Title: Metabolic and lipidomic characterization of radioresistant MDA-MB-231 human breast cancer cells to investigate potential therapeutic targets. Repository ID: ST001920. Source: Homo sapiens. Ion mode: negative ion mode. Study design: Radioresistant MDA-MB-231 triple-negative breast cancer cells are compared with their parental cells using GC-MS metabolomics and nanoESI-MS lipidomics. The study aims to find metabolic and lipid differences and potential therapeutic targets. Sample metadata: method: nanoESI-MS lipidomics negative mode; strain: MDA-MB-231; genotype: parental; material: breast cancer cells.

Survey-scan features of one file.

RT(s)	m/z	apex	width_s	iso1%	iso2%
29	506.8	2.6e3	4	-	-
30	838.5	3.3e3	13	-	-
30	1065.6	2.7e3	4	-	-
30	633.8	2.4e3	5	-	-
30	883.9	2.4e3	2	-	-
30	745.5	2.4e3	6	-	-
30	609.3	5.2e3	2	-	-
30	533.2	3.4e3	8	-	-
30	749.6	3.0e3	7	-	-
30	792.4	3.0e3	6	-	-
30	777.5	2.6e3	8	-	-
30	890.6	2.4e3	2	-	-
30	590.0	3.6e3	8	-	-
30	597.3	3.3e3	7	-	-
30	834.8	3.2e3	3	-	-
30	1014.5	2.9e3	7	-	-
30	1039.5	2.8e3	9	-	-
30	1088.7	2.7e3	2	-	-
30	766.6	2.5e3	5	-	-
30	718.6	5.4e3	4	-	-
30	612.5	5.1e3	24	-	-
30	722.5	2.8e3	6	-	-
30	624.2	2.7e3	10	-	-
30	523.1	2.6e3	7	-	-
30	632.7	2.5e3	3	-	-
30	1060.5	2.4e3	10	-	-
30	537.8	4.9e3	2	-	-
30	1037.6	2.9e3	5	-	-
30	1067.2	2.7e3	3	-	-
30	605.9	2.4e3	4	-	-
30	610.2	6.4e3	4	-	-
30	580.1	3.8e3	4	-	-
30	599.8	3.7e3	5	-	-
30	1038.7	3.3e3	23	-	-
30	805.9	2.7e3	1	-	-
30	816.3	2.7e3	3	-	-
30	837.8	2.6e3	2	-	-
30	612.2	5.3e3	14	-	-
30	591.8	3.1e3	5	-	-
30	552.5	3.0e3	3	-	-
30	606.9	5.3e3	6	-	-
30	567.0	5.1e3	9	-	-
30	596.4	4.3e3	2	-	-
30	600.1	3.3e3	10	-	-
30	775.6	3.2e3	5	-	-
30	845.7	2.5e3	2	-	-
30	1061.0	2.5e3	3	-	-
31	818.5	6.6e3	3	-	-
31	511.0	5.4e3	5	43	-
31	1067.5	3.4e3	2	-	-
31	746.5	3.2e3	4	-	-
31	630.9	3.2e3	10	-	-
31	616.8	2.7e3	4	-	-
31	614.7	2.5e3	3	-	-
31	790.0	3.5e3	4	-	-
31	1012.7	3.1e3	5	69	-
31	507.1	3.0e3	9	-	-
31	640.0	2.7e3	1	-	-
31	773.5	2.6e3	2	-	-
31	548.9	2.5e3	3	-	-
31	636.0	2.5e3	3	-	-
31	776.6	4.4e3	7	56	-
31	861.6	4.3e3	3	62	-
31	805.5	3.7e3	3	-	-
31	539.7	3.5e3	4	-	-
31	837.5	3.2e3	5	-	-
31	804.5	3.2e3	7	-	-
31	634.1	3.2e3	17	-	-
31	764.4	2.7e3	11	60	-
31	631.6	2.7e3	8	-	-
31	579.2	2.5e3	2	-	-
31	508.7	5.0e3	2	-	-
31	835.8	4.4e3	4	-	-
31	533.2	3.1e3	7	-	-
31	508.5	2.7e3	2	-	-
31	641.1	2.4e3	8	-	-
31	583.9	6.8e3	5	-	-
31	761.3	6.3e3	6	-	-
31	807.5	6.1e3	1	-	-
31	716.6	2.6e3	6	-	-
31	859.7	2.5e3	5	-	-
31	790.4	5.2e3	5	-	-
31	550.1	3.8e3	5	-	-
31	540.1	3.7e3	6	-	-
31	719.8	3.2e3	1	-	-
31	582.7	6.2e3	4	-	-
31	596.2	5.8e3	6	-	-
31	1040.5	3.5e3	13	71	-
31	593.1	3.0e3	10	-	-
31	1065.8	2.8e3	1	103	-
31	577.0	2.6e3	9	-	-
31	837.8	2.6e3	2	-	-
31	582.9	6.7e3	10	-	-
31	886.6	5.8e3	4	-	-
31	1040.7	4.0e3	7	62	-
31	814.4	3.6e3	3	-	-
31	551.1	3.1e3	4	-	-
31	577.2	3.0e3	12	-	-
31	812.4	2.7e3	5	65	-
31	840.4	2.6e3	2	-	-
